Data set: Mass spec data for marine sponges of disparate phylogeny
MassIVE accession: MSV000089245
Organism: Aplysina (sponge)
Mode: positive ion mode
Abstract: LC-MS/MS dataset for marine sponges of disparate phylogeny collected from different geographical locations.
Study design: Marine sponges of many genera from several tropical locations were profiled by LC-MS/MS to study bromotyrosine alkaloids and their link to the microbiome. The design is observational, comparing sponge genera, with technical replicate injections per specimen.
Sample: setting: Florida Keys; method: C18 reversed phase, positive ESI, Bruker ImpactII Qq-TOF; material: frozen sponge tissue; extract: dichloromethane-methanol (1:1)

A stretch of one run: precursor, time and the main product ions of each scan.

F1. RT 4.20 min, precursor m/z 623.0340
m/e,Int.
393.9717,311
413.9769,204
415.9740,171
455.9871,232
475.9935,272
477.9906,391
540.0053,802
558.0165,325
623.0316,999

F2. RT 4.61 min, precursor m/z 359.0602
m/e,Int.
72.0814,283
88.0401,37
133.0523,44
134.0719,74
198.9400,28
205.1297,41
232.9632,35
275.9682,56
359.0602,999

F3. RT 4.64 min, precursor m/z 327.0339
m/e,Int.
72.0811,85
217.0744,75
327.0340,999

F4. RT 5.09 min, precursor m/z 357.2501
m/e,Int.
81.0701,59
95.0610,66
95.0858,64
123.1176,65
138.1026,54
158.0913,65
175.1188,140
292.8811,72
294.8792,158
296.8770,79
355.2340,131
357.2491,999

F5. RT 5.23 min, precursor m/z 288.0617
m/e,Int.
110.0717,135
124.0879,66
138.1030,134
181.1085,999
182.1113,84
197.9673,66
199.9654,60
278.8826,54
288.0632,59

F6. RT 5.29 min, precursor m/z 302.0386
m/e,Int.
72.0813,106
133.0646,27
175.0267,45
176.0337,135
194.0449,53
207.0161,33
221.0310,75
222.0393,101
302.0383,999

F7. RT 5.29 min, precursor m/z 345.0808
m/e,Int.
72.0810,119
134.0715,69
294.8791,60
296.8782,54
345.0808,999

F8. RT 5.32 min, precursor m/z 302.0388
m/e,Int.
72.0814,109
133.0646,23
175.0254,32
176.0334,103
194.0449,51
207.0162,29
221.0314,48
222.0401,71
302.0382,999

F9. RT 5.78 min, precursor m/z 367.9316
m/e,Int.
296.8767,46
365.9335,434
367.9316,999

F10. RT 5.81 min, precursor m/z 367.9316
m/e,Int.
296.8773,35
365.9334,399
367.9315,999

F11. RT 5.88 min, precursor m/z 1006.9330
m/e,Int.
110.0713,44
122.0712,999
123.0738,64
501.9717,312
502.9752,63
503.9701,619
504.9726,102
505.9685,257
506.9720,40

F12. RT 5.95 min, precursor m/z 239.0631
m/e,Int.
154.0418,93
157.0871,55
178.0410,53
193.0522,278
195.0505,74
197.9869,75
212.0025,73
213.9999,52
219.0674,56
221.0835,117
224.9985,64
226.0065,53
235.0995,74
239.0630,999

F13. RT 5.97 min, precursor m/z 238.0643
m/e,Int.
154.0419,124
157.0886,68
178.0417,64
193.0526,326
195.0499,79
197.9870,101
204.0455,59
212.0031,86
219.0679,100
221.0843,139
224.9985,71
226.0054,61
235.0992,107
238.0643,999

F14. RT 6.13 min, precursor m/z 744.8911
m/e,Int.
253.0720,118
254.0558,402
281.0668,999
282.0708,231
317.9868,113
343.9666,437
345.9647,457
360.9927,562
361.9954,118
362.9911,641
386.9725,167
388.9708,199
742.8912,348
744.8910,388

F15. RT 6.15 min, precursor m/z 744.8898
m/e,Int.
253.0719,117
254.0562,427
278.8843,110
281.0670,999
282.0717,234
319.9852,109
343.9665,403
345.9649,461
360.9933,560
362.9916,636
386.9725,146
388.9704,193
742.8922,351
744.8908,431

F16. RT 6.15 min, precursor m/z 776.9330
m/e,Int.
303.9601,131
305.9585,106
317.9873,539
318.9609,81
319.9846,402
321.9640,86
345.9821,999
346.9852,162
347.9808,843
348.9828,130
363.0083,210
365.0052,106
774.9359,194
776.9346,615

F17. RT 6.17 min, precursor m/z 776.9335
m/e,Int.
303.9598,120
305.9579,105
317.9867,512
318.9615,78
318.9896,93
319.9843,387
345.9817,999
346.9847,149
347.9801,807
348.9823,89
363.0078,141
365.0067,139
774.9354,165
776.9337,582

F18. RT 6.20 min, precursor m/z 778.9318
m/e,Int.
303.9606,140
305.9590,149
317.9872,457
319.9847,515
320.9875,97
321.9629,114
345.9821,854
346.9860,152
347.9807,999
348.9827,152
363.0070,143
365.0067,163
776.9335,621
778.9319,659

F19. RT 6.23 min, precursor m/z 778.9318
m/e,Int.
303.9600,114
305.9580,141
317.9866,442
319.9848,533
321.9640,111
345.9814,861
346.9847,154
347.9798,999
348.9823,159
363.0072,139
365.0062,192
744.9052,89
776.9327,576
778.9308,645

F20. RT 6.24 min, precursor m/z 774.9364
m/e,Int.
303.9598,120
305.9583,68
317.9866,486
318.9601,75
318.9893,70
319.9838,274
321.9641,53
345.9814,999
346.9841,147
347.9796,524
363.0075,154
365.0060,86
744.9068,88
774.9348,260

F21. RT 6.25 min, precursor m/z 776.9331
m/e,Int.
303.9605,122
305.9584,107
317.9869,511
318.9612,73
319.9843,421
321.9647,97
345.9817,999
346.9850,141
347.9800,803
348.9830,101
363.0077,151
365.0060,129
774.9349,166
776.9326,530

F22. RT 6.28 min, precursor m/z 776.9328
m/e,Int.
303.9601,117
305.9582,110
317.9868,508
318.9608,73
319.9839,425
321.9648,94
345.9818,999
346.9848,151
347.9798,791
348.9827,105
363.0073,151
365.0065,122
774.9348,168
776.9324,517

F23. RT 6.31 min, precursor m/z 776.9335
m/e,Int.
303.9601,135
305.9585,109
317.9871,509
318.9899,76
319.9843,419
321.9648,87
345.9820,999
346.9846,162
347.9802,790
348.9834,114
363.0086,161
365.0064,129
774.9351,158
776.9330,515

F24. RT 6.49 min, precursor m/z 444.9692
m/e,Int.
98.0715,33
110.0712,999
111.0741,54
237.9622,63
239.9603,62
442.9711,137
444.9691,331

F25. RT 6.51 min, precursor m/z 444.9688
m/e,Int.
98.0715,46
110.0713,999
111.0740,71
237.9621,91
239.9603,86
318.8791,33
442.9713,169
444.9693,397

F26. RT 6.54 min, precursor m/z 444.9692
m/e,Int.
98.0714,33
110.0712,999
111.0741,57
237.9621,69
239.9603,67
442.9712,142
444.9691,342

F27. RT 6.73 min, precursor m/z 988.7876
m/e,Int.
72.0811,999
278.8843,69
292.8809,138
294.8786,244
296.8772,80
453.9153,101
455.9138,196
605.9052,167
606.8937,136
607.9026,156
608.8919,107
631.8870,75
986.7906,445
988.7883,916

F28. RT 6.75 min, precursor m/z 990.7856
m/e,Int.
72.0810,999
292.8806,95
294.8784,268
296.8773,114
455.9136,201
457.9122,105
605.9055,154
606.8920,141
607.9026,189
608.8909,121
986.7902,298
987.7926,128
988.7874,979
990.7859,960

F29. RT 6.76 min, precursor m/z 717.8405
m/e,Int.
242.9712,57
276.8857,139
278.8835,310
280.8813,122
292.8806,227
294.8784,522
296.8765,194
352.9680,72
376.9496,184
378.9477,404
380.9457,162
405.9583,145
715.8427,580
717.8406,999

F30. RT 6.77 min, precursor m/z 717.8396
m/e,Int.
276.8860,137
278.8840,315
280.8818,126
292.8808,240
294.8789,518
296.8765,215
352.9686,63
376.9498,178
378.9475,390
380.9457,164
403.9611,56
405.9585,139
715.8428,603
717.8409,999

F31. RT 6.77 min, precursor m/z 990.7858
m/e,Int.
72.0811,999
292.8812,112
294.8785,252
296.8771,116
455.9142,203
457.9123,99
605.9056,147
606.8934,125
607.9037,181
608.8921,132
986.7910,313
987.7941,141
988.7896,945
990.7879,978

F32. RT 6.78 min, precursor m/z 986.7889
m/e,Int.
72.0811,999
278.8843,73
292.8808,177
294.8785,230
453.9160,132
455.9144,201
603.9087,77
605.9058,201
606.8926,164
607.9036,125
608.8914,93
631.8858,94
984.7935,136
986.7906,602

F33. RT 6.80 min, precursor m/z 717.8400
m/e,Int.
276.8864,130
278.8841,325
280.8818,114
292.8810,226
294.8789,515
296.8767,192
352.9687,84
376.9494,168
378.9474,406
380.9453,158
403.9608,54
405.9588,125
715.8425,598
717.8403,999

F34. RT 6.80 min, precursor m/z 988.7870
m/e,Int.
72.0811,998
292.8807,145
294.8787,251
296.8767,99
453.9162,98
455.9140,208
526.9885,73
605.9062,181
606.8928,129
607.9025,162
608.8909,127
631.8849,84
986.7899,472
988.7882,999

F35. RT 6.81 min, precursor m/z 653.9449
m/e,Int.
72.0811,326
200.9728,44
278.8843,74
287.0743,113
289.0734,119
292.8812,79
294.8789,217
296.8767,113
313.0547,230
314.0581,35
315.0528,234
650.9517,55
651.9476,941
653.9458,999

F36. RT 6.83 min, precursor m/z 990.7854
m/e,Int.
72.0810,999
292.8806,96
294.8784,245
296.8766,112
455.9139,191
457.9124,86
605.9053,135
606.8947,116
607.9024,145
608.8916,118
986.7895,282
987.7935,126
988.7883,843
990.7862,885

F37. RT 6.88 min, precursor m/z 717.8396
m/e,Int.
240.9732,46
276.8857,124
278.8837,293
280.8819,118
292.8806,206
294.8786,451
296.8766,192
352.9684,67
376.9496,147
378.9474,345
380.9456,134
405.9583,103
715.8425,591
717.8407,999

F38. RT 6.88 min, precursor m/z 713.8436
m/e,Int.
240.9730,146
276.8857,611
278.8835,590
292.8806,999
294.8787,910
296.8765,142
350.9702,145
352.9684,137
376.9495,776
378.9475,751
403.9602,259
405.9584,251
697.8327,139
713.8448,926

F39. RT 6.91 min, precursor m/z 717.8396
m/e,Int.
276.8859,121
278.8839,300
280.8820,115
292.8808,200
294.8789,449
296.8770,187
352.9685,73
376.9495,149
378.9476,350
380.9458,132
403.9606,46
405.9585,107
715.8425,600
717.8408,999

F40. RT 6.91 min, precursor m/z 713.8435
m/e,Int.
240.9730,160
276.8858,599
278.8840,614
292.8810,999
294.8788,973
296.8771,140
350.9704,154
352.9682,153
376.9498,834
378.9478,775
403.9608,272
405.9587,250
697.8331,145
713.8453,990

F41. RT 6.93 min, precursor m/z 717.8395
m/e,Int.
240.9731,46
276.8860,121
278.8838,297
280.8818,115
292.8808,209
294.8788,468
296.8769,191
352.9685,70
376.9497,152
378.9476,343
380.9459,132
405.9585,107
715.8425,603
717.8408,999

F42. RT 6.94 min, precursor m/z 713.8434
m/e,Int.
240.9733,151
276.8858,572
278.8837,567
292.8807,999
294.8787,915
296.8765,127
350.9704,134
352.9684,131
376.9496,783
378.9478,741
403.9608,259
405.9586,225
697.8328,134
713.8448,891

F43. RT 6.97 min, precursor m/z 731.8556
m/e,Int.
72.0812,241
278.8836,127
280.8818,63
292.8811,130
294.8786,316
296.8771,113
364.9834,91
366.9836,192
368.9829,73
390.9648,92
392.9636,231
394.9617,75
729.8590,636
731.8564,999

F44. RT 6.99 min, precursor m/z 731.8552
m/e,Int.
72.0811,363
276.8864,69
278.8841,169
292.8813,143
294.8790,326
296.8768,137
364.9854,80
366.9839,226
368.9826,80
390.9653,113
392.9640,279
394.9615,108
729.8581,637
731.8560,999

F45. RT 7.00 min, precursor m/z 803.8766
m/e,Int.
102.0551,103
117.0785,103
294.8789,86
437.0046,97
439.0052,173
441.0033,86
462.9865,404
464.9845,999
465.9886,148
466.9826,409
491.9944,133
507.9915,106
801.8793,526
803.8765,893

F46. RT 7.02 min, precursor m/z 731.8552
m/e,Int.
72.0809,347
276.8856,66
278.8836,173
292.8806,133
294.8784,299
296.8763,129
364.9835,85
366.9834,218
368.9816,86
390.9649,100
392.9630,267
394.9611,108
729.8581,625
731.8560,999

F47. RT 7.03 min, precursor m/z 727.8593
m/e,Int.
72.0811,786
224.9911,77
240.9734,129
276.8858,323
278.8833,327
292.8806,714
294.8787,568
296.8770,115
364.9856,427
366.9840,448
390.9648,610
392.9631,562
394.9618,90
727.8594,999

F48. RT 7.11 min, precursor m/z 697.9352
m/e,Int.
72.0811,999
270.0126,124
272.0113,145
278.8847,63
292.8817,61
294.8792,149
296.8771,87
299.0400,74
301.0375,93
319.8735,82
663.9124,97
665.9103,87
695.9396,586
697.9374,668

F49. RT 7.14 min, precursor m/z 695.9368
m/e,Int.
72.0812,999
270.0120,95
272.0110,68
278.8844,66
292.8808,83
294.8798,154
296.8766,68
299.0388,105
301.0363,72
319.8745,92
663.9117,94
665.9109,115
693.9399,205
695.9385,593

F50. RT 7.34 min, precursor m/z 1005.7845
m/e,Int.
72.0811,999
292.8801,123
294.8789,298
296.8769,160
548.8237,90
620.9056,219
621.8923,188
622.9022,277
623.8915,219
624.8960,108
1001.7896,275
1002.7938,138
1003.7881,805
1005.7867,830

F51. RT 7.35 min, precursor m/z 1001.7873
m/e,Int.
72.0810,999
190.0966,84
292.8802,198
294.8781,383
296.8780,91
548.8253,125
618.9075,120
619.8939,95
620.9057,307
621.8907,291
622.9043,218
623.8895,162
999.7964,121
1001.7916,569

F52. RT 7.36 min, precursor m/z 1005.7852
m/e,Int.
72.0811,999
292.8805,133
294.8785,298
296.8767,128
550.8239,81
620.9053,218
621.8937,186
622.9025,247
623.8910,191
624.8995,86
1001.7918,237
1002.7938,110
1003.7874,639
1005.7861,647

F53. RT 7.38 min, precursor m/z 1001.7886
m/e,Int.
72.0810,999
292.8809,211
294.8786,299
296.8769,81
297.9468,81
548.8228,96
618.9097,109
619.8962,108
620.9060,291
621.8923,264
622.9025,235
623.8912,158
999.7910,115
1001.7903,551

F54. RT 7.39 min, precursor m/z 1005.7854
m/e,Int.
72.0809,999
292.8806,114
294.8784,271
296.8760,117
550.8220,72
620.9045,205
621.8918,161
622.9019,249
623.8902,202
624.8966,90
1001.7885,190
1002.7919,85
1003.7861,593
1005.7853,651

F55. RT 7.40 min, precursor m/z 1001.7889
m/e,Int.
72.0810,999
278.8842,83
292.8813,207
294.8787,296
296.8764,92
548.8245,83
618.9080,110
619.8928,127
620.9047,281
621.8911,245
622.9020,250
623.8892,165
999.7915,108
1001.7902,558

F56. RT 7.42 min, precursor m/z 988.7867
m/e,Int.
72.0810,999
160.0860,149
292.8799,225
294.8787,361
296.8761,126
455.9123,171
526.9854,123
605.9045,373
606.8940,187
607.9020,353
608.8899,162
631.8857,136
986.7873,531
988.7861,999

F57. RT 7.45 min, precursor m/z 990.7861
m/e,Int.
72.0810,966
160.0863,244
292.8806,160
294.8782,423
296.8766,157
455.9137,201
605.9061,358
606.8944,164
607.9043,405
608.8938,153
986.7894,345
987.7923,141
988.7880,999
990.7863,999

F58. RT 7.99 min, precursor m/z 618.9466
m/e,Int.
72.0811,559
281.0617,510
292.8808,457
294.8782,886
296.8777,444
321.1673,999
475.9933,413
477.9916,522
540.0059,930
558.0160,455
609.9432,498

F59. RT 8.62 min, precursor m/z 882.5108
m/e,Int.
104.1070,217
184.0730,330
450.2985,36
468.3083,999
469.3118,241
470.3146,36

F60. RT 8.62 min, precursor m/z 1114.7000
m/e,Int.
292.8806,486
294.8784,999
296.8768,390
319.8745,125
405.9107,133
416.9084,117
418.9057,262
436.9338,466
438.9322,968
439.9363,140
440.9307,431
445.9172,192
775.8089,127
802.8216,180
